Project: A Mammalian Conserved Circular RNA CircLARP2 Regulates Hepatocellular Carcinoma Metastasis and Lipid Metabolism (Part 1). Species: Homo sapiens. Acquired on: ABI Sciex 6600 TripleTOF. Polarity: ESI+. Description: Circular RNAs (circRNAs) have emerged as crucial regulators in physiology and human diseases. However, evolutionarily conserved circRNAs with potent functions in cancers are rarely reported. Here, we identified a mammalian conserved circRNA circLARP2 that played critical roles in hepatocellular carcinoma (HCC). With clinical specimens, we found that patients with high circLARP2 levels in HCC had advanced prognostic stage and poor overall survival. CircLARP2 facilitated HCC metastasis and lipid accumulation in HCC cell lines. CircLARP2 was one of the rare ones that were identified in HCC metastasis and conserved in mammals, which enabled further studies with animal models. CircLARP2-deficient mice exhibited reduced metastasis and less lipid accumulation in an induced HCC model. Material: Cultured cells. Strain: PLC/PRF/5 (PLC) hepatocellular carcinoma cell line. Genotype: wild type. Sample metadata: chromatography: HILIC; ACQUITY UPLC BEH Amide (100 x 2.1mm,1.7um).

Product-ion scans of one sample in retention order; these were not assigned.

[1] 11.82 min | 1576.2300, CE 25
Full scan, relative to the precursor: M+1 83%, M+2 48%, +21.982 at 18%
masses: [86.097, 184.073, 185.076, 788.614, 1576.225]
heights: [4, 100, 2, 21, 4]

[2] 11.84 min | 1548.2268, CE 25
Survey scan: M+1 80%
masses: [86.097, 184.073, 198.089, 760.616, 788.614, 1548.217]
heights: [4, 100, 2, 11, 8, 4]

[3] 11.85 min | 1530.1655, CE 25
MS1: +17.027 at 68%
masses: [86.097, 146.982, 184.073, 185.077, 760.621, 810.597, 814.650]
heights: [4, 3, 100, 2, 4, 3, 8]

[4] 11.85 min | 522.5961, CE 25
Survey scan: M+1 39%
masses: [104.107, 184.073, 284.294, 522.596]
heights: [1, 2, 1, 100]

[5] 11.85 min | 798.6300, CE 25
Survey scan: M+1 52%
masses: [86.097, 184.073, 798.637]
heights: [3, 100, 6]

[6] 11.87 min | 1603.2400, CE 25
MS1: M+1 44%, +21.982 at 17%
masses: [86.097, 184.073, 185.076, 198.088, 788.614, 789.618, 814.631, 815.634, 1603.240]
heights: [4, 100, 7, 2, 7, 6, 6, 6, 5]

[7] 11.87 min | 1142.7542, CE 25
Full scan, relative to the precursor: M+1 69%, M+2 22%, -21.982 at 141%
masses: [980.698, 1142.750]
heights: [10, 100]

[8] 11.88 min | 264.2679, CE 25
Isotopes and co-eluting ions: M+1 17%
masses: [82.065, 264.268]
heights: [2, 100]

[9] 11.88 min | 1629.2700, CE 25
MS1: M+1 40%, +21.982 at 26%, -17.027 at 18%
masses: [86.097, 146.982, 184.073, 185.076, 198.089, 814.631, 815.634, 1629.257]
heights: [5, 2, 100, 6, 2, 8, 8, 4]

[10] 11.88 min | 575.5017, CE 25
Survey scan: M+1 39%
masses: [79.055, 81.070, 83.086, 85.102, 93.070, 95.086, 97.065, 97.101, 107.086, 109.101, 111.117, 121.101, 123.117, 135.117, 137.132, 149.132, 163.148, 236.237, 264.268, 265.249, 293.283, 575.499]
heights: [7, 36, 26, 10, 12, 43, 13, 22, 10, 28, 9, 26, 15, 20, 7, 10, 6, 9, 9, 6, 42, 100]

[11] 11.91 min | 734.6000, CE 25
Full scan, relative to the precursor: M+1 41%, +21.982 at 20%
masses: [86.097, 184.073, 734.603]
heights: [3, 100, 5]

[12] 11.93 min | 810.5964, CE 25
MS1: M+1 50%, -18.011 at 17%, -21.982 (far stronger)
masses: [86.097, 146.981, 184.073, 467.251, 605.549, 627.531, 751.523, 810.598]
heights: [27, 81, 100, 3, 28, 79, 61, 78]

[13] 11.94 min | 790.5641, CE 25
masses: [86.097, 184.073, 185.076, 186.077, 605.549]
heights: [3, 100, 24, 9, 2]

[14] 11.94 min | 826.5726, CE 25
masses: [86.097, 146.982, 162.955, 184.073, 185.077, 186.077, 643.556, 767.499, 783.527]
heights: [8, 4, 10, 100, 15, 6, 4, 11, 2]

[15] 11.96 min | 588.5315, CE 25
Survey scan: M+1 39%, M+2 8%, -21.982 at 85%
masses: [588.531]
heights: [100]

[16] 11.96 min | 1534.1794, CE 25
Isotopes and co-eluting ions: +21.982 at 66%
masses: [86.097, 184.073, 185.076, 788.616]
heights: [3, 100, 2, 19]

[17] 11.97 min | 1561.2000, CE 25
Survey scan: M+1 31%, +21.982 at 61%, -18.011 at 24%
masses: [86.097, 184.073, 185.077, 814.633, 815.637]
heights: [3, 100, 7, 9, 10]

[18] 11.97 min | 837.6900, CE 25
masses: [86.097, 146.982, 184.073, 185.077, 632.568, 653.547, 654.550, 778.542]
heights: [12, 29, 100, 6, 9, 4, 31, 23]

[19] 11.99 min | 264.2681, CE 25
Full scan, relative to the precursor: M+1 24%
masses: [82.066, 264.268]
heights: [2, 100]

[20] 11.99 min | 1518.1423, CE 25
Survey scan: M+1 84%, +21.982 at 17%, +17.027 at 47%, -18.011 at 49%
masses: [81.070, 95.086, 97.101, 109.101, 184.073, 265.252, 293.283, 308.294, 605.549, 631.564, 772.591, 1225.826, 1226.828]
heights: [2, 3, 2, 2, 9, 4, 2, 2, 88, 100, 3, 3, 20]

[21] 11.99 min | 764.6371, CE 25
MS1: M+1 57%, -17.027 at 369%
masses: [102.128, 184.073, 185.076, 186.078, 224.237, 236.237, 250.252, 252.268, 254.248, 264.268, 282.279, 572.573, 584.575, 586.591, 602.586, 764.643]
heights: [3, 31, 8, 5, 4, 52, 2, 8, 4, 100, 8, 3, 14, 8, 9, 26]

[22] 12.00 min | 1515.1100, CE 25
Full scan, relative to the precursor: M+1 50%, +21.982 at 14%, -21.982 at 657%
masses: [120.966, 145.997, 164.008, 165.012, 184.073, 204.087, 441.237, 605.549, 606.553, 627.531, 628.533, 725.507, 726.511, 768.550, 769.553]
heights: [26, 2, 92, 2, 5, 2, 2, 24, 18, 38, 34, 28, 25, 100, 98]

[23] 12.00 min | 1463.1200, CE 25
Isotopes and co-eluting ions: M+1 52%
masses: [81.070, 83.086, 95.086, 97.101, 109.101, 135.117, 184.073, 265.252, 267.267, 313.273, 325.273, 339.289, 340.292, 353.304, 354.308, 364.261, 378.276, 379.279, 575.537, 576.542, 605.549, 606.552]
heights: [4, 3, 5, 3, 3, 2, 3, 4, 2, 4, 4, 29, 10, 13, 4, 5, 11, 3, 3, 3, 100, 90]

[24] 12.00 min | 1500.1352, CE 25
masses: [81.070, 95.086, 97.101, 109.101, 265.251, 363.289, 364.259, 365.304, 391.320, 392.291, 605.549, 606.553, 613.554, 754.571]
heights: [3, 4, 2, 2, 2, 33, 4, 2, 11, 12, 100, 2, 5, 3]

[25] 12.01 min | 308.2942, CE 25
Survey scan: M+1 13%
masses: [308.294]
heights: [100]

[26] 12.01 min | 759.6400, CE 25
masses: [86.097, 184.073, 185.076]
heights: [3, 100, 7]

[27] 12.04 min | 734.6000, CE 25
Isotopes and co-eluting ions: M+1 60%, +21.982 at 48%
masses: [86.097, 184.073, 185.076, 734.591]
heights: [3, 100, 3, 4]

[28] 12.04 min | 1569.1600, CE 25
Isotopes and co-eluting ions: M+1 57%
masses: [81.070, 83.086, 95.086, 97.101, 109.101, 184.073, 185.077, 203.179, 265.252, 321.316, 395.351, 396.355, 605.549, 606.552, 631.566, 632.567, 655.562, 656.566, 681.580, 682.583, 822.622, 823.635]
heights: [5, 4, 7, 4, 5, 88, 5, 5, 4, 4, 30, 10, 96, 80, 8, 6, 6, 7, 100, 95, 5, 5]

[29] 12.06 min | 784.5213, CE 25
masses: [86.097, 179.982, 184.073, 643.565, 741.477]
heights: [4, 3, 100, 23, 3]

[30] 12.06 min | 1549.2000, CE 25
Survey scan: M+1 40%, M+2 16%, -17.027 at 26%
masses: [86.097, 184.073, 185.076, 605.548, 802.630, 803.634]
heights: [2, 100, 7, 3, 12, 13]

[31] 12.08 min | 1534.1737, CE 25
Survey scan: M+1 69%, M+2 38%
masses: [86.097, 184.073, 185.076, 788.615]
heights: [3, 100, 3, 18]

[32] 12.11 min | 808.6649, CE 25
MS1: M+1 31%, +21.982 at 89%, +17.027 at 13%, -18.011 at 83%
masses: [86.097, 146.981, 184.073, 185.076, 250.252, 262.252, 264.268, 280.263, 598.593, 603.558, 610.591, 612.607, 625.530, 628.601, 749.544, 790.653]
heights: [8, 14, 47, 2, 8, 100, 11, 10, 2, 4, 10, 3, 8, 18, 20, 13]

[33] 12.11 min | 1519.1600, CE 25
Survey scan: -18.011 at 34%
masses: [86.097, 184.073, 185.077, 605.549, 606.553, 631.565, 632.568, 746.604, 747.608, 772.620, 773.623]
heights: [3, 100, 7, 23, 20, 25, 23, 4, 3, 9, 9]

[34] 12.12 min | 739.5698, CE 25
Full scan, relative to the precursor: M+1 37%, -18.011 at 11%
masses: [120.966, 164.008, 236.237, 237.240, 264.268, 265.271, 559.565, 561.579, 577.576, 696.502, 739.566]
heights: [1, 2, 5, 3, 6, 5, 1, 1, 1, 2, 100]

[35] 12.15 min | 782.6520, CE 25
masses: [81.070, 86.097, 95.086, 125.000, 146.981, 184.073, 185.077, 250.252, 262.252, 264.268, 280.263, 389.304, 390.308, 391.311, 393.291, 577.517, 584.576, 599.499, 599.590, 602.586, 723.495, 764.639]
heights: [2, 14, 3, 2, 30, 100, 8, 3, 24, 5, 2, 5, 9, 7, 3, 10, 3, 25, 2, 5, 23, 3]

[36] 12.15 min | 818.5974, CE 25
masses: [86.097, 184.073, 186.077, 633.580]
heights: [4, 100, 3, 7]

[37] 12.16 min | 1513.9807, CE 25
masses: [86.097, 126.055, 138.055, 144.065, 146.981, 164.008, 184.073, 186.076, 204.086, 264.268, 274.091, 292.102, 366.139, 605.548, 614.621, 627.531, 632.632, 709.513, 725.507, 768.568, 794.692, 1200.812]
heights: [6, 11, 8, 8, 12, 17, 35, 31, 100, 32, 13, 10, 13, 10, 6, 14, 23, 23, 8, 60, 6, 10]

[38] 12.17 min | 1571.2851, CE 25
masses: [86.097, 184.073, 772.620, 799.662, 1571.270]
heights: [4, 100, 8, 5, 2]

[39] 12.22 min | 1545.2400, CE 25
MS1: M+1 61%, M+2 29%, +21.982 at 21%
masses: [86.097, 184.073, 185.076, 772.620, 773.624, 1545.236]
heights: [4, 100, 5, 12, 12, 4]

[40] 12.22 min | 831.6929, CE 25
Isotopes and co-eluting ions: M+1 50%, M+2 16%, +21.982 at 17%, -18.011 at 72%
masses: [86.097, 184.073, 185.076, 186.077]
heights: [4, 100, 4, 2]

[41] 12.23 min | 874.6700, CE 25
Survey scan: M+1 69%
masses: [86.097, 184.073, 815.580, 874.675]
heights: [5, 100, 2, 7]

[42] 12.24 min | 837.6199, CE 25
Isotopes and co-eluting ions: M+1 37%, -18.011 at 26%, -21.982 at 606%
masses: [86.097, 146.982, 162.955, 184.073, 185.076, 632.567, 653.531, 654.545, 778.544, 837.621]
heights: [20, 21, 19, 100, 9, 6, 3, 24, 43, 38]

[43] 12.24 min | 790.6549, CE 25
masses: [86.097, 184.073, 185.076, 186.077, 262.252, 264.268, 605.549, 610.592, 612.604, 628.602]
heights: [4, 100, 19, 7, 17, 23, 7, 5, 2, 2]

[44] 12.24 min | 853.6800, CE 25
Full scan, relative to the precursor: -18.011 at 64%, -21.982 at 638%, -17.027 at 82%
masses: [86.097, 146.981, 184.073, 185.077, 186.078, 670.609, 794.602, 795.608, 853.675]
heights: [16, 11, 63, 18, 10, 100, 34, 3, 46]

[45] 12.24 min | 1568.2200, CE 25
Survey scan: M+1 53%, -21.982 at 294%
masses: [86.097, 146.981, 184.073, 198.089, 307.298, 589.553, 590.558, 611.537, 612.563, 613.568, 638.581, 735.528, 736.537, 737.544, 762.574, 763.576, 794.602, 795.609, 796.615, 821.644, 822.647, 1568.229]
heights: [39, 59, 58, 12, 8, 5, 6, 6, 20, 13, 6, 53, 72, 47, 6, 5, 65, 100, 71, 6, 7, 12]

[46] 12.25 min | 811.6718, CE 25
masses: [86.097, 146.982, 162.955, 184.073, 185.077, 628.532, 752.512]
heights: [9, 7, 10, 100, 4, 5, 16]

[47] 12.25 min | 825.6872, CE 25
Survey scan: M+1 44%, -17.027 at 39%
masses: [86.097, 146.981, 184.073, 185.077, 620.568, 642.550, 766.542]
heights: [7, 13, 100, 5, 4, 12, 9]

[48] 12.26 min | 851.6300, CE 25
masses: [86.097, 146.981, 184.073, 185.076, 668.568, 792.559]
heights: [5, 6, 100, 13, 6, 5]

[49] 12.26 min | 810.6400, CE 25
masses: [86.097, 146.981, 162.955, 184.073, 264.268, 605.547, 627.525, 751.505]
heights: [21, 21, 26, 100, 2, 7, 17, 45]

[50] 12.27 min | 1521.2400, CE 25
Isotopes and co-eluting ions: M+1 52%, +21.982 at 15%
masses: [86.097, 184.073, 185.076, 748.619, 749.623, 772.619, 773.624, 1521.237]
heights: [3, 100, 7, 8, 7, 4, 4, 4]

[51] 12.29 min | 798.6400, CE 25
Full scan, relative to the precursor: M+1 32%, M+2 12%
masses: [86.097, 184.073, 657.581, 798.640]
heights: [3, 100, 4, 7]

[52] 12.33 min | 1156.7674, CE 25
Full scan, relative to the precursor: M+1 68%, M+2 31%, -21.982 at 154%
masses: [994.714, 1156.766]
heights: [11, 100]

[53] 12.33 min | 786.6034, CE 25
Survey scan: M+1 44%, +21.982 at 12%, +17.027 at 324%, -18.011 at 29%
masses: [86.097, 162.955, 184.073, 727.502, 786.593]
heights: [4, 3, 100, 4, 7]

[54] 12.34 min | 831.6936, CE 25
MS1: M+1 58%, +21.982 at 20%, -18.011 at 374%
masses: [86.097, 184.073, 185.077, 186.077]
heights: [4, 100, 6, 3]

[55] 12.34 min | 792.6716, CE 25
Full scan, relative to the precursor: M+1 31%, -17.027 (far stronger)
masses: [184.073, 252.268, 264.268, 282.279, 600.608, 612.606, 614.622, 630.617, 792.674]
heights: [35, 11, 100, 8, 3, 10, 5, 7, 19]

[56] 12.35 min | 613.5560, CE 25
masses: [79.054, 81.070, 83.086, 93.070, 95.086, 97.065, 97.101, 107.086, 109.101, 121.101, 135.117, 264.268, 265.271, 307.299]
heights: [2, 5, 3, 4, 5, 4, 3, 4, 3, 5, 4, 100, 74, 11]

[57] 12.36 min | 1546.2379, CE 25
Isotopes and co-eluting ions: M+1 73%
masses: [86.097, 184.073, 198.088, 748.619, 772.618, 774.635, 798.642, 1546.249]
heights: [5, 100, 3, 3, 6, 9, 2, 4]

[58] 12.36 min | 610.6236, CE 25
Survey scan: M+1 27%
masses: [85.102, 86.105, 91.058, 167.055, 221.085, 239.094, 262.252, 264.268, 265.271, 281.294, 282.278, 285.009, 299.061, 299.305, 309.326, 310.310, 327.336, 355.069, 356.070, 373.079, 565.566, 575.499]
heights: [24, 4, 7, 7, 4, 18, 33, 27, 7, 37, 53, 14, 16, 51, 40, 58, 47, 62, 19, 5, 100, 5]

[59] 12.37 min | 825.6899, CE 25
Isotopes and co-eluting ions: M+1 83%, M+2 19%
masses: [86.097, 184.073, 185.077]
heights: [4, 100, 5]

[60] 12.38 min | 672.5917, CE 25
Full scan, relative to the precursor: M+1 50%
masses: [89.060, 95.086, 108.912, 109.101, 133.086, 180.213, 264.269, 672.590]
heights: [6, 3, 3, 3, 6, 3, 5, 100]

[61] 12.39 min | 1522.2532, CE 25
masses: [86.097, 184.073, 198.089, 748.620, 774.635, 1522.247]
heights: [3, 100, 2, 11, 11, 5]

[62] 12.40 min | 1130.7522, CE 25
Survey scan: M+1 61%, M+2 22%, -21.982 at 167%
masses: [968.698, 1130.750]
heights: [10, 100]

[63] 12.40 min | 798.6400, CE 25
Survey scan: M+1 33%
masses: [86.097, 184.073, 739.550, 798.634]
heights: [4, 100, 2, 8]
